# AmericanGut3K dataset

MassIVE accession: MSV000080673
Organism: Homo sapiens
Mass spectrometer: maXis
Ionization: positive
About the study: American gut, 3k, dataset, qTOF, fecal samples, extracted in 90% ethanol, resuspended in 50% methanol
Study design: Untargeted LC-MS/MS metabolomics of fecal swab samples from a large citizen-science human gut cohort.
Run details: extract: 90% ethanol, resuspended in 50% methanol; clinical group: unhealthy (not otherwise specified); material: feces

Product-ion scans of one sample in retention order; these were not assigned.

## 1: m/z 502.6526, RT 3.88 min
m/z|Abund
80.0566|17
89.0596|86
124.0800|15
133.0871|100
146.0951|35
177.1122|62
199.1231|18
221.1372|37
243.1537|26
265.1665|17

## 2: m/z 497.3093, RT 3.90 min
m/z|Abund
80.0554|16
89.0599|76
102.0662|22
124.0816|28
133.0868|100
146.0938|18
155.0981|22
166.0925|15
177.1122|73
221.1389|45

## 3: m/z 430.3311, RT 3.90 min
m/z|Abund
116.0676|4
128.0296|6
128.0723|12
159.0246|4
161.1207|5
173.1318|8
194.0582|5
243.1415|4
428.3146|5
430.3351|100

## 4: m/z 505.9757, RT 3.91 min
m/z|Abund
80.0573|15
89.0602|100
102.0683|34
133.0845|82
155.1000|24
177.1139|58
199.1273|26
221.1394|41
265.1637|24
503.3106|12

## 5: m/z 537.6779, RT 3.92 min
m/z|Abund
89.0598|100
102.0693|26
133.0851|82
144.0766|22
166.0910|31
177.1118|57
199.1276|40
221.1378|66
232.1341|24
533.6535|29

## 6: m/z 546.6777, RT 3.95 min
m/z|Abund
89.0605|64
124.0808|40
133.0851|100
155.1004|23
177.1126|80
188.1046|24
199.1253|24
210.1200|23
221.1435|23
243.1548|41

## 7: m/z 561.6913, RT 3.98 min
m/z|Abund
80.0553|29
89.0601|100
133.0835|67
144.0706|17
155.0998|16
168.1079|24
177.1114|44
188.1056|16
221.1393|46
265.1663|31

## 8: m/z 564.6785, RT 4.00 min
m/z|Abund
80.0550|36
89.0608|58
133.0864|100
146.0930|20
155.0977|30
177.1124|33
221.1355|27
243.1534|15
265.1651|15
562.0227|20

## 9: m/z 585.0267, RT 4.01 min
m/z|Abund
87.0416|22
89.0599|100
133.0854|72
144.0769|18
146.0951|27
155.0987|24
177.1124|53
199.1214|20
221.1382|22
265.1629|28

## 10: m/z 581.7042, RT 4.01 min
m/z|Abund
87.0451|12
89.0607|65
90.0644|13
124.0801|15
133.0864|100
155.0986|20
177.1111|31
199.1278|16
221.1434|24
578.0225|10

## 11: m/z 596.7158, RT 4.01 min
m/z|Abund
89.0617|76
124.0803|20
133.0856|100
146.0977|18
155.0987|34
177.1121|57
199.1250|30
221.1381|21
322.2003|16
592.3569|17

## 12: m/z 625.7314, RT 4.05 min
m/z|Abund
245.9364|7
246.9196|4
287.9488|5
301.1548|5
475.9918|5
540.0073|12
558.0179|4
622.0289|100
623.0317|68
624.0319|9

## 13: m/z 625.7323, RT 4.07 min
m/z|Abund
227.9263|7
245.9371|10
246.9222|7
331.9531|7
393.9696|7
540.0059|11
558.0136|6
622.0298|100
623.0330|67
624.0349|15

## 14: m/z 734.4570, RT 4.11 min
m/z|Abund
193.1163|15
215.1263|100
216.1358|14
259.1623|20
265.1627|13
303.1774|28
528.9899|13
569.3663|14
693.0932|14
734.4509|95

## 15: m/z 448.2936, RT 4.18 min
m/z|Abund
237.0806|10
416.9280|10
428.2487|10
428.3105|32
429.3235|23
430.3272|100
431.3323|65
432.3359|14
446.3333|11
448.2988|84

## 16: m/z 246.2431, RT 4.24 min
m/z|Abund
83.0217|8
86.0572|7
124.0895|36
134.1048|8
148.0830|8
163.9842|8
169.1370|8
216.0974|8
225.0933|7
246.2445|100

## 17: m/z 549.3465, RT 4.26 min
m/z|Abund
242.1716|11
285.1571|7
299.1761|62
300.1827|79
301.1861|28
377.2726|7
425.2700|20
426.2711|13
547.3485|10
549.3475|100

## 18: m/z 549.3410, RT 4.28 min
m/z|Abund
226.1419|12
241.1695|15
299.1750|73
300.1825|97
301.1850|50
425.2667|21
426.2701|21
427.2854|17
506.1803|14
549.3435|100

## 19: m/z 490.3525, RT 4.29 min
m/z|Abund
87.0429|8
161.1372|13
177.1101|11
178.1196|8
255.2116|15
273.2237|13
412.3282|8
430.3366|45
431.3392|19
490.3580|100

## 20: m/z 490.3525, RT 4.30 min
m/z|Abund
159.1188|7
161.1346|16
255.2157|9
273.2185|9
355.1727|10
412.3223|16
430.3335|29
431.3328|11
472.3329|9
490.3557|100

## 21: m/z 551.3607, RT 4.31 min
m/z|Abund
124.0834|17
133.0842|13
299.1728|34
300.1844|100
301.1830|33
425.2659|24
426.2820|23
427.2692|16
549.3411|82
551.3630|44

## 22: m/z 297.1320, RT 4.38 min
m/z|Abund
126.0921|8
145.0983|9
171.1257|14
189.1323|8
189.1655|9
208.0825|14
235.1298|15
268.0962|11
287.1459|18
297.1346|100

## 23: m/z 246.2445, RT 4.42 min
m/z|Abund
84.0822|7
106.0849|10
124.0673|8
124.0888|28
137.0284|9
140.9509|8
202.2134|8
225.1167|13
228.2282|15
246.2442|100

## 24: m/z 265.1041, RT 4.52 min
m/z|Abund
154.9432|10
156.9870|11
186.8288|10
192.1179|6
205.0202|10
235.0471|9
236.0961|9
247.0384|7
265.1025|100

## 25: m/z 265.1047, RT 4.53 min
m/z|Abund
135.0051|11
170.9817|10
171.1136|5
172.0362|7
180.0892|5
213.0868|8
218.1812|6
247.1176|5
247.1490|4
265.1050|100

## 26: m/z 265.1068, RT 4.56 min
m/z|Abund
115.1109|8
117.0840|7
137.1341|10
187.0731|9
205.0508|5
207.1403|7
216.0819|8
217.1557|7
249.1313|8
265.1065|100

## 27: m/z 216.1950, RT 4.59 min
m/z|Abund
87.0457|5
115.0778|4
137.1338|4
155.1056|5
156.1760|19
174.1859|60
175.1872|7
198.1786|5
199.1470|7
216.1973|100

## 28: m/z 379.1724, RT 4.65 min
m/z|Abund
111.0273|10
161.1398|13
169.1042|10
169.1229|11
177.1279|18
199.1071|11
300.1955|10
301.1687|17
319.1548|14
379.1763|100

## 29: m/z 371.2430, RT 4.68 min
m/z|Abund
83.0835|14
177.1262|31
187.0350|11
191.1485|13
193.0957|11
210.0677|11
237.1473|16
329.1735|14
349.0018|18
371.2388|100

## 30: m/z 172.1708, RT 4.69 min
m/z|Abund
129.9978|9
131.9269|9
133.8473|5
172.1710|100

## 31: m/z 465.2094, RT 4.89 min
m/z|Abund
89.0614|15
101.0626|15
147.1178|17
187.1465|22
285.1492|17
343.2445|17
345.1665|25
385.2196|17
405.1904|46
465.2047|100

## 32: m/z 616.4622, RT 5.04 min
m/z|Abund
210.9182|45
243.9414|60
245.9385|97
248.9148|49
267.9365|57
274.9298|48
289.9397|48
311.9473|53
540.0082|100
616.4565|53

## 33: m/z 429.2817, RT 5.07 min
m/z|Abund
147.0691|14
179.0848|15
195.0110|12
207.1273|11
211.0845|14
319.2314|12
391.1392|18
409.3373|13
412.3135|15
429.2790|100

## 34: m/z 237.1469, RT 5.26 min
m/z|Abund
89.0635|10
123.1192|8
150.1259|5
163.1470|5
237.1476|100

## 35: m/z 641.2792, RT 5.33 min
m/z|Abund
133.1028|9
181.0932|9
199.1385|8
401.1969|10
521.2382|25
579.2772|10
581.2514|25
583.2649|10
639.2997|27
641.2773|100

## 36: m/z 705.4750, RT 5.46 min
m/z|Abund
133.1011|7
247.1680|5
337.2477|6
355.2540|5
357.2784|100
358.2800|35
359.2797|5
373.2733|16
375.2925|20
415.2804|6

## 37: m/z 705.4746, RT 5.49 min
m/z|Abund
225.1657|9
337.2504|24
355.2627|15
356.2649|10
357.1469|12
357.2796|100
358.2831|28
373.2740|35
643.3347|9
645.3182|13

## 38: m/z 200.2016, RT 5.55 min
m/z|Abund
86.1071|5
156.0565|9
158.1887|11
200.2025|100

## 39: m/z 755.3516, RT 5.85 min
m/z|Abund
133.0874|12
145.1001|12
515.2636|14
633.3228|16
635.3146|13
693.3494|29
695.3206|18
695.3663|14
753.3718|63
755.3459|100

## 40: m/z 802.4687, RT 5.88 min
m/z|Abund
133.0867|9
133.1033|12
433.2242|39
474.9521|9
476.2770|100
477.2831|20
478.2782|11
683.7457|10
800.3925|14
802.4699|8

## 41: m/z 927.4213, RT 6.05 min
m/z|Abund
197.1331|25
385.1750|14
687.3350|14
826.5580|30
827.5525|15
866.4166|16
867.3862|12
868.3853|13
925.4372|81
927.4255|100

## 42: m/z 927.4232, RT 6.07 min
m/z|Abund
565.3170|11
627.3120|18
807.3741|12
826.5569|18
865.4105|18
866.3955|18
867.4199|12
868.4028|12
925.4401|76
927.4275|100

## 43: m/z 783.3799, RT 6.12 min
m/z|Abund
89.0612|16
133.0860|24
171.1156|13
661.3707|12
663.3445|15
721.3807|22
723.3680|23
781.3953|88
781.5075|24
783.3822|100

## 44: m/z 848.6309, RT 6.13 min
m/z|Abund
89.0586|37
117.0928|34
133.1010|26
169.0966|20
185.1344|22
251.1760|31
411.2561|42
471.2834|21
846.6277|32
848.6378|100

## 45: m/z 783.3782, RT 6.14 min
m/z|Abund
89.0609|22
145.1033|18
483.2748|14
543.2960|17
663.3342|27
721.3786|15
723.3627|35
780.3964|18
781.3987|89
783.3798|100

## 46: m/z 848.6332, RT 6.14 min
m/z|Abund
89.0594|18
117.0881|23
133.1055|17
155.0930|18
173.1323|20
175.1311|22
196.1204|17
291.2139|20
726.1169|20
848.6376|100

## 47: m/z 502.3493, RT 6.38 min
m/z|Abund
85.1023|36
89.0598|100
121.0647|42
133.0853|67
177.1110|44
247.2053|41
291.2324|39
431.2624|51
433.2513|36
493.8369|53

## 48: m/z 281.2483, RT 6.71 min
m/z|Abund
79.0559|36
81.0699|42
83.0853|46
95.0857|33
97.1015|35
123.1171|56
141.1279|100
253.2516|80
263.2390|44
281.2520|70

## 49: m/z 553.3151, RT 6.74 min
m/z|Abund
89.0580|21
135.0854|22
147.1157|27
177.1108|28
231.2101|35
491.2955|25
492.3123|21
493.2776|100
550.3843|22
551.3386|79

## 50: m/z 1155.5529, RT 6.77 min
m/z|Abund
199.1472|12
973.5159|11
1035.5072|16
1093.5474|14
1095.5374|25
1096.5437|14
1151.5948|8
1152.5745|8
1153.5809|70
1155.5594|100

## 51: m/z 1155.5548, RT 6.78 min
m/z|Abund
675.3906|8
855.4545|10
975.4909|23
1035.5155|10
1036.5251|9
1095.5411|20
1096.5270|10
1151.6243|9
1153.5720|47
1155.5564|100

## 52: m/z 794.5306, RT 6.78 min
m/z|Abund
87.0445|28
131.0723|24
133.0898|44
177.1117|20
247.1989|20
291.2341|27
733.4219|21
790.6053|29
791.5936|24
794.5215|100

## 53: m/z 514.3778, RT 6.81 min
m/z|Abund
89.0608|100
133.0840|64
188.1006|25
232.1296|18
333.1861|21
414.7726|25
417.2352|26
505.8669|44
506.3667|41
506.8790|19

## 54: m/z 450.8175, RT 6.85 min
m/z|Abund
89.0595|100
127.1494|20
133.0856|67
210.1220|32
232.1348|25
254.1475|28
340.2164|34
340.7066|22
351.2005|41
442.3024|44

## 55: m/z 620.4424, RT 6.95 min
m/z|Abund
245.9381|25
289.9432|30
331.9556|27
393.9713|33
413.9770|27
475.9927|31
477.9909|35
540.0062|77
558.0157|32
620.4452|100

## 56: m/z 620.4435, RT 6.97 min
m/z|Abund
243.9415|20
287.9498|20
289.9446|22
331.9540|22
393.9717|30
475.9924|29
477.9875|28
540.0031|88
558.0151|26
620.4421|100

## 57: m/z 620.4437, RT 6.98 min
m/z|Abund
245.9367|40
269.9371|31
331.9561|26
351.9595|33
393.9696|33
475.9928|36
477.9903|26
540.0054|62
558.0168|44
620.4434|100

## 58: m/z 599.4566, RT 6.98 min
m/z|Abund
89.0598|7
133.0852|11
221.1339|4
255.2321|100
256.2334|14
581.4273|13
597.4553|8
599.4617|8

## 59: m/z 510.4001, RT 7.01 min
m/z|Abund
89.0592|14
133.0852|13
142.0273|28
147.1183|7
255.2317|100
256.2378|11
369.3513|11
493.3773|10
494.3745|7
510.4009|16

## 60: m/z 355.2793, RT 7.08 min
m/z|Abund
95.0196|5
111.1150|9
113.0739|5
117.0756|5
131.0891|7
147.0877|7
331.2984|16
336.3318|9
338.3463|6
355.2800|100

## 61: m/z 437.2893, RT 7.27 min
m/z|Abund
98.9850|41
138.1331|8
203.0462|9
268.1727|8
269.2255|10
317.2458|11
377.2642|31
417.3590|10
435.3181|9
437.2907|100

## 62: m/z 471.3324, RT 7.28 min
m/z|Abund
81.0702|7
121.0558|4
136.1178|4
177.1702|5
216.0899|5
256.0203|6
343.2155|4
374.2548|4
468.3081|4
471.3277|100

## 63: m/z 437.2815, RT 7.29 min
m/z|Abund
89.0615|15
98.9837|100
140.1525|15
233.1613|16
239.1513|35
317.2487|19
377.2656|66
378.2684|32
420.3684|14
435.3603|17

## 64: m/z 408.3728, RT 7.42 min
m/z|Abund
85.1022|6
87.0463|10
89.0591|23
133.0855|11
177.1123|7
197.1366|6
241.2523|7
343.1241|6
391.3426|100
392.3432|23

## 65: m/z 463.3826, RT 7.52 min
m/z|Abund
165.0898|80
175.0756|15
177.0897|10
177.1228|14
189.1292|12
191.1062|12
205.1271|34
250.9979|11
305.2844|11
427.3557|100

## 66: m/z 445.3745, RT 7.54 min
m/z|Abund
85.1025|10
95.0852|19
165.0925|18
205.1254|11
283.2610|100
329.6751|18
427.3101|12
427.3602|35
428.3561|12
443.3413|20

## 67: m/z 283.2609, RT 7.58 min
m/z|Abund
83.0890|7
87.0445|6
93.0688|6
106.0637|8
119.9534|7
135.1167|7
225.2212|7
247.2345|7
265.2403|6
283.2649|100

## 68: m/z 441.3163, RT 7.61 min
m/z|Abund
81.0689|3
87.0423|8
151.1500|3
215.1893|5
225.1809|4
227.0807|4
261.2559|6
301.2927|4
336.3230|4
441.3199|100

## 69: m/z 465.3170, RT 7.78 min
m/z|Abund
98.9817|9
123.1157|9
133.0894|8
215.1794|9
234.0754|10
345.2742|8
405.3020|20
421.3454|8
449.3822|8
465.3212|100

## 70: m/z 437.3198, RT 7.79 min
m/z|Abund
81.0731|6
98.9836|100
137.1305|6
140.9672|5
161.0858|6
264.1328|6
294.2270|6
377.2688|7
435.3082|7
437.3263|60

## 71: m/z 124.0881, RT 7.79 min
m/z|Abund
123.0898|5
124.0884|100

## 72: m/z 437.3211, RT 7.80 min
m/z|Abund
85.1030|9
98.9839|100
111.1194|8
116.9957|10
153.0895|8
221.1467|9
313.1923|9
435.3187|17
435.3542|10
437.3246|68

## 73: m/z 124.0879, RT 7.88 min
m/z|Abund
83.0614|4
122.0986|7
124.0884|100

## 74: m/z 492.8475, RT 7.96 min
m/z|Abund
133.0873|26
137.1368|12
177.1138|16
221.1390|21
267.2686|17
283.2662|16
311.2945|100
312.3018|26
313.2949|25
433.3232|12

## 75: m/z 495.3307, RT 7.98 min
m/z|Abund
95.0873|9
153.0917|11
254.3053|10
311.2915|100
312.2960|34
317.2732|9
331.1555|10
437.2431|10
493.2983|12
495.3235|87

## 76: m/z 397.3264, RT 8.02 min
m/z|Abund
101.0939|9
114.1277|9
160.1411|8
199.0515|8
238.1862|7
279.0973|6
367.2383|15
395.2704|10
395.3206|15
397.3275|100

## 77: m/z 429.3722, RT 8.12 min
m/z|Abund
119.0792|15
120.0792|13
139.0763|9
141.0571|9
165.0922|100
166.0980|24
205.1240|16
311.2929|35
415.2658|7
427.3122|20

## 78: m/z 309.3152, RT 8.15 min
m/z|Abund
109.1039|62
205.1962|80
238.1284|100
239.2358|51
269.3012|56
272.8729|44
290.8866|85
292.1993|51

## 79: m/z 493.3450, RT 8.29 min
m/z|Abund
96.0918|13
109.1051|12
284.2760|12
297.3025|18
399.2919|12
433.3339|18
477.4023|16
491.3253|12
491.3731|18
493.3506|100

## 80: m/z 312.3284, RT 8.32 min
m/z|Abund
85.1007|15
97.0998|7
99.1182|9
111.1255|10
137.1344|9
139.1083|6
205.1970|7
270.2777|6
275.2740|7
312.3260|100

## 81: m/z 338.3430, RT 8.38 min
m/z|Abund
95.0881|11
109.1006|14
119.0865|9
125.1325|9
135.1146|14
275.8602|11
303.2958|10
319.2978|8
336.1708|11
338.3439|100

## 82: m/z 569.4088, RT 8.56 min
m/z|Abund
81.0299|6
115.1130|9
117.0890|8
173.1523|15
275.1082|18
311.3141|6
327.3396|6
566.3961|7
567.4131|7
569.4034|100

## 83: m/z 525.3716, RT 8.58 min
m/z|Abund
83.0854|10
101.0960|9
163.1491|11
167.1819|13
188.1118|10
192.1853|10
192.9107|12
284.2061|12
399.2566|12
525.3757|100

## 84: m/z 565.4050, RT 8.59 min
m/z|Abund
233.1832|18
282.2795|35
310.3076|28
311.2975|24
312.3043|25
339.3300|35
340.3299|14
544.4938|15
563.3018|48
565.4121|100

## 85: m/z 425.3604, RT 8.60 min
m/z|Abund
87.0460|5
91.0894|5
109.1025|3
115.0843|6
195.1235|3
243.2100|4
360.2307|4
409.2430|3
423.3804|6
425.3613|100

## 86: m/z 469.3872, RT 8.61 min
m/z|Abund
101.0588|4
115.0724|4
187.1498|5
189.1583|5
422.3519|5
466.4969|7
467.2565|5
467.3354|4
467.5500|7
469.3865|100

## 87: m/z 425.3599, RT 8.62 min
m/z|Abund
86.1004|7
89.0605|5
91.0551|5
132.1012|5
164.9743|5
165.1920|6
324.2823|5
407.3389|8
422.3781|5
425.3608|100

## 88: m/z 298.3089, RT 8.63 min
m/z|Abund
100.0842|10
127.1106|9
143.9590|9
161.1338|6
189.8647|9
203.1869|6
248.9879|6
276.7326|11
296.3283|8
298.3124|100

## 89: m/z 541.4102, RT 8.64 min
m/z|Abund
87.0287|8
89.0589|9
97.1015|8
215.1333|8
423.3084|8
437.3437|11
538.4542|8
539.4557|11
539.5950|11
541.4116|100

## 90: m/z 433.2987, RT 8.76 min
m/z|Abund
98.9842|100
179.0029|11
182.9926|5
194.9951|15
197.0140|9
213.0049|5
229.0027|6
267.1742|5
431.3408|12
433.2975|35

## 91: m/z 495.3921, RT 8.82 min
m/z|Abund
98.9840|100
100.9911|11
116.9920|13
242.1518|8
267.1711|19
435.3629|20
436.3657|7
457.3460|11
479.3940|8
493.5396|9

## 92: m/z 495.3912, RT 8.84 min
m/z|Abund
98.9842|100
112.1186|4
227.2040|5
267.1752|11
284.1788|5
435.3628|15
436.3611|7
457.3421|10
493.3444|4
493.3806|5

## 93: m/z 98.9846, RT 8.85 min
m/z|Abund
80.9722|13
98.9844|100

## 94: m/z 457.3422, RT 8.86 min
m/z|Abund
105.0672|3
125.0002|4
290.1557|3
330.2754|5
340.1411|4
410.3926|4
414.0642|3
417.3159|4
437.3692|3
457.3454|100

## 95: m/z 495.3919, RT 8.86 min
m/z|Abund
87.0453|13
98.9848|100
267.1721|10
435.3574|16
453.3337|6
457.3393|9

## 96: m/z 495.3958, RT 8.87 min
m/z|Abund
87.0450|5
98.9844|100
267.1729|13
435.3642|19
436.3580|6
457.3417|7

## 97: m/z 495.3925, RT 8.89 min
m/z|Abund
87.0446|8
98.9846|100
267.1714|29
435.3600|21
436.3617|12
457.3540|8

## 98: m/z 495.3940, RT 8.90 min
m/z|Abund
98.9849|100
267.1729|15
268.1718|6
435.3601|22
436.3617|11
457.3475|10
493.4512|4

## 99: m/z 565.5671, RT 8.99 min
m/z|Abund
117.0926|14
281.2957|18
282.2802|51
283.2812|20
309.3241|16
310.3112|59
327.3316|11
562.3309|12
563.3394|12
565.5720|100

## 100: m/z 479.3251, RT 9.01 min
m/z|Abund
98.9843|100
267.1727|16
435.3559|12
436.3624|8
479.3278|9
